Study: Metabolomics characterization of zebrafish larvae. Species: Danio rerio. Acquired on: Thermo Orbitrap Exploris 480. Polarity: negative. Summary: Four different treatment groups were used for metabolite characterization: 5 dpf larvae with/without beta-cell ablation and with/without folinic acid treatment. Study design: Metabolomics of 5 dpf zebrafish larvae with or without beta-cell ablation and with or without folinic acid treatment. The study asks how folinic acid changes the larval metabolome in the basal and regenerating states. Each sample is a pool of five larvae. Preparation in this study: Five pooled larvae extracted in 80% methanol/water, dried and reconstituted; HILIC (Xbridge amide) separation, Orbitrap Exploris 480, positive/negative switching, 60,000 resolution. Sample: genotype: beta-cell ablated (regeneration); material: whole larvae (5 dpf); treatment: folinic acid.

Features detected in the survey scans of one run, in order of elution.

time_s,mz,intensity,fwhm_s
553,356.940,4.6e5,3
553,201.017,4.5e5,7
553,650.876,4.2e5,3
553,828.814,4.1e5,3
553,520.868,4.0e5,5
553,85.004,3.9e5,12
553,321.914,3.8e5,5
553,784.788,3.7e5,5
553,120.032,3.5e5,3
553,532.925,3.4e5,5
553,394.895,3.3e5,5
553,588.833,3.2e5,5
553,410.909,3.0e5,6
553,122.960,3.0e5,6
553,688.809,2.7e5,3
553,452.901,2.5e5,5
553,630.901,2.4e5,4
553,517.868,2.4e5,3
553,727.838,2.4e5,5
553,604.865,2.4e5,4
553,748.850,2.4e5,4
553,786.788,2.3e5,5
553,312.932,2.0e5,4
553,508.886,2.0e5,5
553,882.764,1.9e5,5
553,672.796,1.8e5,3
553,636.858,1.7e5,3
553,440.903,1.7e5,5
553,492.873,1.7e5,7
553,71.876,1.6e5,4
553,615.844,1.6e5,5
553,884.762,1.6e5,5
553,330.879,1.6e5,9
553,296.919,1.5e5,12
553,538.880,1.4e5,6
553,825.814,1.4e5,4
553,80.002,1.4e5,4
553,292.924,1.4e5,5
553,241.956,1.4e5,5
553,827.814,1.3e5,3
553,428.856,1.3e5,7
553,101.024,1.3e5,17
553,620.843,1.3e5,6
553,323.912,1.2e5,4
553,814.798,1.2e5,5
553,423.886,1.1e5,7
553,606.863,1.0e5,5
553,390.901,1.0e5,7
553,239.951,9.7e4,6
553,318.914,9.4e4,3
553,590.831,9.2e4,4
553,519.866,8.8e4,5
553,145.969,8.5e4,7
553,518.910,8.1e4,5
553,574.818,7.9e4,5
553,97.978,7.7e4,6
553,212.957,7.7e4,5
553,713.821,7.6e4,10
553,88.237,7.2e4,3
553,619.845,6.7e4,7
553,870.747,6.5e4,3
553,166.987,6.2e4,8
553,438.886,5.6e4,5
553,293.919,5.6e4,5
554,103.015,1.7e5,46
554,115.040,9.8e4,12
555,93.009,2.3e5,8
555,408.875,1.5e5,7
555,506.852,9.8e4,7
555,158.970,1.5e5,7
555,201.026,1.3e5,6
555,338.969,9.9e4,5
555,156.977,9.4e4,5
555,74.025,6.6e4,16
555,180.931,5.5e4,4
559,202.091,7.4e4,13
561,194.947,2.4e5,12
561,294.903,1.2e5,10
561,187.001,7.6e4,15
561,314.980,5.8e4,6
561,191.020,5.4e4,13
562,154.062,3.4e5,8
563,96.970,3.8e5,9
564,420.932,1.5e5,7
564,392.937,7.0e4,6
565,418.974,6.2e5,4
565,322.955,3.2e5,5
565,404.958,3.1e5,4
565,224.978,2.9e5,7
565,516.951,1.9e5,4
565,376.963,1.8e5,3
565,294.961,1.3e5,5
565,221.031,1.2e5,7
565,502.936,1.1e5,4
565,128.004,9.9e4,3
565,598.954,8.1e4,4
565,458.967,7.9e4,10
565,390.943,6.3e4,4
565,474.940,6.3e4,4
565,584.938,6.0e4,4
565,319.956,6.0e4,5
565,406.957,6.0e4,6
565,196.983,5.9e4,6
565,362.948,5.9e4,4
566,500.977,2.6e5,10
566,486.961,1.4e5,8
567,109.986,5.0e5,4
568,112.986,5.6e5,3
569,127.997,6.3e5,6
569,99.006,3.4e5,7
569,106.986,2.0e5,6
569,110.981,8.1e4,6
569,306.982,6.3e5,7
569,470.988,5.2e5,5
569,358.995,4.5e5,3
569,276.992,4.2e5,3
569,181.009,4.2e5,5
569,263.013,3.4e5,3
569,206.005,3.3e5,5
569,288.008,2.4e5,3
569,194.989,1.8e5,10
569,582.980,1.5e5,9
569,265.075,1.4e5,8
569,113.981,1.4e5,11
569,292.966,1.1e5,7
569,731.012,1.0e5,5
569,210.000,1.0e5,4
569,248.997,1.0e5,9
569,303.982,9.2e4,7
569,298.932,6.0e4,15
569,292.002,5.7e4,8
570,567.006,6.4e5,5
570,537.017,5.7e5,3
570,345.016,4.2e5,3
570,633.035,3.4e5,3
570,552.990,3.0e5,8
570,649.009,2.8e5,5
570,619.020,2.6e5,3
570,634.993,2.2e5,5
570,427.018,2.1e5,7
570,440.998,2.1e5,8
570,715.039,1.7e5,5
570,442.992,1.6e5,8
570,701.023,1.5e5,4
570,331.000,1.4e5,9
570,282.958,1.4e5,8
570,523.001,1.4e5,7
570,509.022,1.3e5,5
570,267.046,1.2e5,9
570,410.987,1.2e5,7
570,590.966,1.1e5,5
570,370.011,1.1e5,7
570,492.990,1.1e5,5
570,664.983,1.1e5,5
570,456.972,1.0e5,10
570,568.964,9.2e4,9
570,650.968,8.9e4,8
570,385.985,8.8e4,7
570,538.975,8.6e4,8
570,413.003,8.5e4,8
570,716.997,8.3e4,6
570,524.996,8.3e4,8
570,364.961,8.2e4,8
570,346.974,7.7e4,13
570,672.970,7.1e4,7
570,283.029,6.9e4,7
570,574.993,6.9e4,6
570,642.981,6.4e4,4
570,605.004,6.3e4,8
570,428.977,6.2e4,8
570,508.964,5.9e4,8
570,396.972,5.6e4,6
570,658.954,5.5e4,5
570,702.980,5.5e4,4
571,75.009,4.0e5,3
571,98.025,3.3e5,3
571,92.012,1.7e5,4
571,89.024,1.6e5,32
571,84.009,9.3e4,5
571,72.993,6.7e4,5
571,117.019,6.6e4,5
572,431.053,6.4e4,5
573,112.986,5.4e5,8
573,185.043,4.4e5,6
573,178.973,2.2e5,10
573,374.969,1.1e5,12
573,260.976,1.1e5,6
573,349.049,9.0e4,8
573,299.006,8.3e4,13
573,88.004,1.1e5,77
573,129.006,5.7e4,11
574,115.040,9.2e4,51
574,166.994,7.2e4,13
574,236.065,7.0e4,10
575,83.025,2.5e5,5
575,106.041,1.2e5,3
575,92.025,6.6e4,8
575,109.041,6.5e4,12
575,113.036,6.0e4,4
575,221.031,1.7e5,4
576,171.027,2.1e5,8
576,149.094,6.2e4,6
577,92.011,9.2e4,4
579,85.004,5.1e5,7
584,83.025,1.0e5,2
584,112.986,2.2e5,12
586,75.009,2.8e5,5
586,98.025,1.8e5,14
590,85.004,4.4e5,7
590,98.025,1.1e5,5
591,96.970,4.2e5,20
591,124.002,2.4e5,15
593,120.032,1.9e5,10
594,83.025,1.7e5,8
598,96.970,4.1e5,9
598,85.004,4.1e5,7
599,155.002,6.1e5,29
599,121.030,1.7e5,3
600,75.009,1.7e5,10
600,116.929,1.3e5,18
603,121.030,1.7e5,3
604,126.965,3.0e5,19
604,112.986,1.6e5,4
605,92.011,5.9e4,5
605,106.041,5.7e4,15
607,103.015,1.5e5,8
611,96.970,4.1e5,12
611,116.929,1.5e5,5
611,103.015,1.2e5,6
611,94.981,1.2e5,44
613,85.004,3.6e5,6
616,120.032,2.2e5,25
616,75.009,2.6e5,5
616,98.025,2.0e5,7
616,83.025,1.8e5,16
617,89.024,1.1e5,17
618,96.970,3.9e5,4
618,101.024,9.5e4,31
619,93.009,1.7e5,4
620,96.970,3.5e5,5
620,116.929,1.9e5,8
621,75.009,2.9e5,5
622,96.970,4.5e5,3
622,85.004,4.3e5,13
622,101.024,9.4e4,11
625,126.965,4.1e5,10
625,93.021,8.8e4,8
630,75.009,1.7e5,8
630,98.025,9.3e4,7
630,126.965,3.2e5,4
631,103.015,1.3e5,4
634,127.001,4.7e5,3
635,85.004,5.2e5,9
635,124.002,3.5e5,6
635,116.929,3.5e5,10
635,142.975,2.0e5,30
635,174.947,1.5e5,33
635,158.989,8.9e4,23
635,78.959,7.0e4,50
635,194.947,5.7e4,14
635,109.986,5.5e4,35
636,251.090,6.0e4,8
636,243.075,1.2e5,9
636,235.116,1.0e5,8
636,213.086,9.5e4,11
636,88.004,8.2e4,123
636,241.086,7.9e4,15
636,202.091,7.4e4,71
637,121.030,3.0e5,7
637,131.083,2.9e5,20
637,152.109,2.5e5,9
637,202.089,6.7e4,47
637,135.030,5.5e4,26
638,133.014,5.0e5,41
638,127.001,4.8e5,7
638,112.986,3.4e5,6
638,120.032,2.1e5,11
638,93.021,1.1e5,25
638,119.017,1.1e5,41
638,156.001,1.0e5,68
638,134.047,9.5e4,104
638,227.101,1.9e5,13
638,319.064,7.7e4,14
638,505.988,6.3e4,47
639,204.059,1.5e5,25
640,101.024,1.5e5,6
640,165.041,6.2e4,38
641,85.004,4.0e5,3
641,89.024,1.5e5,11
641,130.087,6.2e4,148
642,94.981,2.3e5,9
642,265.075,2.0e5,49
642,182.032,7.8e4,49
642,252.988,7.5e4,27
643,96.970,6.3e5,3
643,196.994,3.2e5,48
643,179.038,2.9e5,68
643,140.986,1.9e5,148
643,221.031,6.0e4,32
643,112.986,3.9e5,17
643,227.005,1.3e5,66
644,121.029,3.3e5,10
645,101.024,1.8e5,6
645,85.004,4.0e5,5
645,173.958,1.2e5,58
645,323.146,5.7e4,10
645,271.081,5.6e4,10
646,191.020,3.3e5,43
646,183.113,2.9e5,10
646,166.984,2.1e5,66
646,270.003,2.0e5,24
646,255.107,1.4e5,9
646,187.120,1.3e5,12
646,179.056,1.2e5,41
646,243.062,9.7e4,32
646,157.123,8.2e4,147
647,137.028,1.5e5,38
648,163.025,5.9e4,42
648,202.069,5.8e4,5
648,85.004,4.2e5,3
648,101.024,1.9e5,35
648,147.030,8.3e4,46
649,99.009,7.6e4,73
649,114.020,5.5e4,137
650,156.997,1.1e5,121
652,94.981,2.4e5,6
653,117.046,1.3e5,51
654,126.965,4.4e5,97
655,85.004,4.7e5,11
655,121.029,3.7e5,16
655,94.981,2.1e5,3
655,232.925,1.4e5,92
656,232.979,2.3e5,91
657,116.929,3.2e5,11
657,74.025,9.3e4,143
657,151.040,7.2e4,147
657,112.986,3.6e5,3
659,102.020,9.3e4,68
661,120.032,2.5e5,10
661,202.090,7.1e4,20
661,202.091,7.0e4,20
662,85.004,4.4e5,4
662,116.929,4.2e5,6
662,174.954,8.4e4,61
664,96.970,6.3e5,6
664,120.032,1.9e5,4
667,87.009,1.1e5,80
667,226.996,5.7e4,43
667,250.982,5.6e4,48
668,121.029,3.8e5,5
670,116.929,3.8e5,8
670,121.029,3.5e5,22
671,97.041,9.5e4,48
672,96.970,6.5e5,17
672,208.935,1.5e5,82
672,96.009,5.7e4,105
673,83.025,1.2e5,25
674,120.032,2.2e5,10
674,210.932,7.4e4,79
675,85.004,5.2e5,19
675,116.929,4.6e5,6
675,162.982,7.1e4,148
678,192.911,7.2e4,76
679,185.028,4.1e5,88
679,116.929,4.7e5,15
680,75.009,1.1e5,12
683,101.024,1.8e5,25
683,103.015,1.0e5,27
684,255.233,2.6e5,147
685,94.981,1.7e5,15
686,120.032,2.3e5,10
686,93.021,1.2e5,58
686,202.091,7.1e4,25
687,202.089,7.0e4,23
687,97.041,8.7e4,9
689,85.004,4.0e5,10
691,95.025,9.0e4,148
691,71.014,5.7e4,78
693,117.046,1.3e5,96
694,91.004,7.0e4,85
695,202.090,6.4e4,19
696,85.004,4.0e5,8
696,97.041,9.1e4,19
698,116.929,4.5e5,4
698,96.970,4.6e5,12
700,273.883,6.7e4,75
701,202.091,6.7e4,17
702,120.032,2.1e5,6
704,85.004,4.2e5,4
705,116.929,4.6e5,7
706,182.989,1.5e5,51
707,121.030,3.3e5,14
707,112.986,3.5e5,41
707,283.264,1.2e5,147
709,116.929,5.2e5,21
709,85.004,3.6e5,5
710,112.986,3.0e5,4
710,99.006,1.2e5,115
711,120.032,2.4e5,16
711,158.939,5.7e4,40
